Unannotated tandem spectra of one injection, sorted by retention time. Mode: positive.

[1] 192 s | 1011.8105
1011.8094 1.00, 667.5136 0.86, 727.5270 0.07, 309.2078 0.04, 727.5543 0.03, 951.7997 0.02, 951.7102 0.02, 951.7672 0.02, 653.5030 0.02, 635.4805 0.02

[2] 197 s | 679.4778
679.4739 1.00, 619.1818 0.83, 618.1824 0.20, 100.1129 0.08, 184.0737 0.07, 617.1764 0.05, 560.1653 0.03, 616.1785 0.02, 559.1542 0.02

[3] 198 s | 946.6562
617.1814 1.00, 602.3514 0.97, 946.6693 0.66, 616.1669 0.31, 636.1606 0.28, 553.2509 0.24, 554.2520 0.22, 662.1250 0.15, 901.4210 0.14, 618.1718 0.14, 616.1904 0.14, 886.4048 0.14, 554.2789 0.13, 822.4266 0.08, 636.1232 0.07, 928.4461 0.06, 886.4384 0.05, 884.8465 0.05, 884.4351 0.05, 842.4592 0.05, 340.3913 0.05, 885.0339 0.03, 886.5918 0.03, 619.1617 0.02, 614.1883 0.02

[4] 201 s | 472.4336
102.1272 1.00, 472.4322 0.91, 414.2707 0.54, 413.2620 0.31, 419.3853 0.29, 413.2785 0.20, 88.1105 0.08, 60.0839 0.06, 455.3376 0.04, 437.4170 0.04, 101.1196 0.04, 100.1134 0.04

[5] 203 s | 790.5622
790.5565 1.00, 772.5470 0.18, 184.0728 0.11, 177.0915 0.01, 730.2668 0.01, 496.3288 0.01

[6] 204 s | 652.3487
652.3496 1.00, 88.1136 0.18, 635.3040 0.06, 616.1671 0.05, 261.1122 0.04, 593.1375 0.03, 635.3666 0.02, 617.1871 0.02, 340.3748 0.02, 413.2582 0.01, 592.1428 0.01, 262.1229 0.01, 256.3012 0.01, 543.1201 0.01, 101.1163 0.01

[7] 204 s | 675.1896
615.1777 1.00, 616.1745 0.46, 675.1934 0.33, 617.1767 0.23, 571.1699 0.07, 557.1696 0.06, 614.1719 0.04, 615.4155 0.03, 498.1448 0.03, 284.3285 0.02

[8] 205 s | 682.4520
682.4457 1.00, 622.1821 0.77, 665.3486 0.43, 531.2603 0.26, 307.1173 0.15, 637.3185 0.14, 505.1705 0.10, 59.0629 0.09, 113.0982 0.09, 411.1852 0.09, 119.0866 0.09, 665.3076 0.08, 614.1858 0.08, 397.2020 0.07, 498.1492 0.07, 133.0658 0.06, 553.4455 0.05, 680.1600 0.05, 640.2217 0.05, 578.2222 0.05, 553.4147 0.05, 237.1580 0.04, 608.2469 0.04, 413.2014 0.03, 371.2271 0.03, 229.0869 0.02, 441.1834 0.02, 397.3011 0.02

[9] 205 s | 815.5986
413.2653 1.00, 815.5985 0.48, 425.3251 0.19

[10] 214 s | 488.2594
488.2603 1.00, 382.1829 0.96, 337.2526 0.69, 231.1748 0.50, 161.0961 0.22, 471.3347 0.19, 88.1130 0.19, 175.1115 0.10, 359.2034 0.08, 270.0584 0.06, 121.0653 0.04, 453.3757 0.04, 225.1272 0.04, 119.0485 0.03, 453.3499 0.03, 277.2195 0.03, 97.0785 0.03, 376.1347 0.03, 443.9566 0.02, 165.0906 0.02

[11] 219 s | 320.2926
320.2917 1.00, 278.1172 0.09, 303.2905 0.05, 200.0678 0.05, 88.1132 0.04, 267.1906 0.04, 102.1291 0.04, 172.9758 0.02, 158.9953 0.01, 257.2254 0.01, 111.1191 0.01

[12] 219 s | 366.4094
366.4113 1.00, 279.0930 0.47, 88.1133 0.20, 223.1124 0.08, 201.0452 0.05, 349.3049 0.04, 324.1948 0.04, 282.1847 0.03, 349.2873 0.02, 127.0902 0.02, 348.3330 0.02, 331.2628 0.02, 279.1252 0.02, 257.2220 0.01, 198.1226 0.01, 139.0179 0.01, 283.1695 0.01, 267.1664 0.01, 223.1438 0.01

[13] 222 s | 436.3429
436.3385 1.00, 391.2843 0.45, 149.0234 0.42, 167.0346 0.07, 279.1599 0.07, 261.1497 0.04, 419.3706 0.03, 113.1319 0.02, 353.1682 0.02, 71.0878 0.02, 88.1139 0.01, 57.0730 0.01, 383.3457 0.01, 241.2721 0.01

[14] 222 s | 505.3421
505.3400 1.00, 337.2110 0.16, 149.0237 0.16, 488.2801 0.15, 133.0674 0.11, 392.2867 0.10, 59.0657 0.10, 423.2633 0.09, 384.9653 0.09, 496.8662 0.07, 446.4365 0.07, 338.2094 0.06, 115.0851 0.05, 150.0298 0.04, 115.0911 0.04, 115.1225 0.04, 114.0905 0.04, 89.0643 0.03, 88.1138 0.02, 119.0904 0.01

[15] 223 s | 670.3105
653.2848 1.00, 670.3149 0.52, 617.1742 0.36, 597.2164 0.25, 541.1484 0.13, 653.3453 0.09, 256.3038 0.08, 541.1678 0.03, 653.3975 0.03, 597.2520 0.02, 558.1674 0.02, 88.1129 0.02

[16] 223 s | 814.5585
814.5547 1.00, 796.5456 0.16, 413.2639 0.12, 184.0725 0.11, 414.2669 0.09, 616.1879 0.02, 631.4897 0.01, 616.1580 0.01

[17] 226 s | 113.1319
95.0626 1.00, 85.0806 0.71, 71.9382 0.34, 71.9436 0.29, 71.0271 0.29, 69.0546 0.28, 54.9400 0.17

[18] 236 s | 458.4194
88.1130 1.00, 458.4195 0.77, 441.3470 0.46, 398.2957 0.40, 423.3321 0.14, 353.3321 0.12, 335.3163 0.09, 286.1747 0.07, 363.3141 0.07, 317.3103 0.06, 397.2927 0.06, 381.3039 0.06, 165.0918 0.05, 159.0676 0.04, 173.0401 0.04, 441.2363 0.04, 351.3511 0.03, 333.3158 0.03, 398.2582 0.03, 334.3179 0.03, 352.3392 0.03, 185.1203 0.03, 400.3575 0.03, 398.3368 0.03, 423.3815 0.03, 315.1826 0.02, 145.1103 0.02, 137.1335 0.02

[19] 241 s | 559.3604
559.3575 1.00, 429.3726 0.02, 413.2563 0.02, 541.4680 0.02, 447.3813 0.01, 88.1118 0.01, 523.4283 0.01, 377.3119 0.01, 301.2226 0.01

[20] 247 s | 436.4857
436.4865 1.00, 391.2849 0.41, 149.0236 0.32, 167.0347 0.07, 279.1584 0.06, 261.1498 0.02, 113.1339 0.02, 242.2846 0.01, 88.1137 0.01, 240.2691 0.01, 419.3127 0.01, 71.0877 0.01

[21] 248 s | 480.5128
480.5130 1.00, 88.1136 0.28, 89.1171 0.11, 420.3551 0.03, 463.3756 0.03, 462.3594 0.02, 90.1210 0.01, 153.0545 0.01, 421.4427 0.01, 392.3200 0.01, 154.0612 0.01, 313.2571 0.01, 171.1188 0.01

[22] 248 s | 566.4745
369.3513 1.00, 566.4668 0.64, 88.1135 0.11, 147.1166 0.02, 161.1315 0.02

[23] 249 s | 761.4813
761.4833 1.00, 219.1736 0.50, 614.1795 0.27, 744.4572 0.08, 616.1754 0.06, 688.3962 0.03, 632.3495 0.03, 184.0696 0.03, 179.1037 0.02, 701.4014 0.02, 370.4299 0.02, 203.1438 0.02, 616.1547 0.02, 743.5223 0.02, 617.1805 0.02, 744.5478 0.01, 717.3843 0.01, 414.2793 0.01, 701.3858 0.01, 701.2411 0.01

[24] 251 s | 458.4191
88.1131 1.00, 458.4203 0.83, 398.2957 0.32, 441.3178 0.05, 423.3759 0.05, 397.2919 0.04, 286.1693 0.04, 173.0423 0.02, 285.1680 0.02

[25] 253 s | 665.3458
665.3469 1.00, 237.1622 0.24, 119.0857 0.18, 133.0643 0.14, 279.1209 0.11, 411.1859 0.10, 441.1933 0.10, 413.1965 0.08, 429.1992 0.06, 545.2402 0.04, 307.1220 0.03, 235.1407 0.03, 545.2650 0.03, 368.4266 0.03, 261.1122 0.03, 251.1398 0.03, 369.2205 0.03, 531.2825 0.02, 131.0843 0.02, 647.3126 0.02, 195.1185 0.02, 249.1253 0.02, 429.1786 0.01, 632.1784 0.01, 605.4439 0.01, 566.4067 0.01, 395.1906 0.01, 307.1040 0.01

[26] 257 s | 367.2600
280.0987 1.00, 88.1137 0.61, 367.2555 0.27, 89.1182 0.26, 279.0891 0.23, 280.1677 0.18, 280.1985 0.18, 238.1434 0.13, 202.9678 0.12, 350.1684 0.12, 331.2281 0.12, 252.1737 0.10, 165.0970 0.08, 350.3070 0.08, 201.0461 0.06, 180.0743 0.06, 284.1637 0.04, 220.9716 0.03, 202.0509 0.03, 84.0796 0.03

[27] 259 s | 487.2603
487.2604 1.00, 353.1853 0.38, 88.1135 0.08, 97.0771 0.08, 428.4246 0.06, 323.1832 0.06, 211.0496 0.05, 83.0518 0.04, 171.1232 0.03, 426.9777 0.03, 159.0168 0.03, 353.2076 0.02, 133.0668 0.02, 88.1198 0.01, 143.0882 0.01, 215.0813 0.01, 147.0755 0.01

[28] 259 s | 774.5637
774.5555 1.00, 756.5510 0.62, 184.0723 0.17

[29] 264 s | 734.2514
616.1754 1.00, 638.1600 0.31, 674.2247 0.22, 734.2520 0.10, 594.1661 0.06, 521.1356 0.04, 656.1744 0.03, 617.1775 0.02

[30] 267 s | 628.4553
611.4257 1.00, 628.4511 0.74, 119.0847 0.17, 587.4221 0.09, 611.4849 0.09, 238.1557 0.08, 610.5044 0.07, 413.2677 0.06, 135.0810 0.05, 616.1697 0.05, 331.2979 0.04, 414.2715 0.04, 568.4388 0.03, 477.3586 0.03, 371.1113 0.03, 617.2010 0.03, 88.1107 0.03, 415.2575 0.03, 133.1010 0.03, 575.5181 0.02, 566.1865 0.02, 355.0698 0.02, 587.4445 0.02, 281.1321 0.02

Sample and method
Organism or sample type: Homo sapiens
Sample: clinical group: scleroderma, high risk, normal pulmonary pressures; treatment: rest; method: reversed-phase LC-MS, positive mode, QTOF; material: plasma
Data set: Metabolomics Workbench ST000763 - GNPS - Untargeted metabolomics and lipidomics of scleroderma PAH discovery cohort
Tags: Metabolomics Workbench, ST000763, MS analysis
